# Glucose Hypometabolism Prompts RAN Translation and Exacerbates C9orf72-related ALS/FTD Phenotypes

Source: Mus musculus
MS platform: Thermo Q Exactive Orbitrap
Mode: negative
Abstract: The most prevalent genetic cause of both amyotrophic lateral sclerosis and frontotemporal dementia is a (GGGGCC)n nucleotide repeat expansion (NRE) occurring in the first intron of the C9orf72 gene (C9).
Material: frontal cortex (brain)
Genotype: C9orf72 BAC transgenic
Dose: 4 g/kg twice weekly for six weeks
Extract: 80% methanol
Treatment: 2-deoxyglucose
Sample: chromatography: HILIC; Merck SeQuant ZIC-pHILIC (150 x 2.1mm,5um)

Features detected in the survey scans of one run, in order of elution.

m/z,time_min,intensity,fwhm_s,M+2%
226.942,14.02,2.3e4,10,-
328.058,14.02,2.3e4,121,-
152.002,14.02,2.2e4,9,-
218.013,14.05,1.0e5,10,-
260.975,14.05,5.2e4,53,-
254.034,14.05,4.9e4,9,-
135.945,14.05,3.7e4,38,-
288.959,14.05,2.5e4,12,-
118.998,14.07,5.4e4,12,-
390.981,14.07,4.4e4,54,-
332.021,14.07,3.1e4,13,-
120.012,14.07,2.3e4,13,-
188.020,14.07,2.2e4,16,-
256.950,14.07,2.1e4,54,-
149.009,14.09,3.0e4,17,-
131.082,14.11,3.6e4,15,-
112.023,14.11,2.1e4,22,-
459.066,14.13,6.7e4,11,-
489.076,14.15,1.2e5,14,-
588.074,14.15,1.0e5,14,-
181.014,14.15,1.0e5,33,-
313.004,14.15,6.1e4,54,-
96.987,14.15,2.8e4,57,-
123.028,14.15,2.1e4,234,-
113.061,14.17,3.1e4,57,-
128.040,14.17,2.5e4,22,-
340.923,14.17,2.5e4,53,-
303.097,14.20,7.9e4,15,-
462.030,14.20,5.1e4,18,-
539.004,14.20,3.7e4,22,-
511.105,14.20,3.5e4,18,-
225.007,14.20,3.3e4,18,-
467.006,14.20,2.8e4,15,-
203.023,14.20,2.0e4,123,-
131.091,14.22,4.7e4,329,-
226.035,14.22,2.9e4,20,-
408.891,14.22,2.5e4,158,-
423.042,14.24,9.3e4,14,-
127.003,14.24,6.9e4,20,-
119.030,14.24,3.7e4,43,-
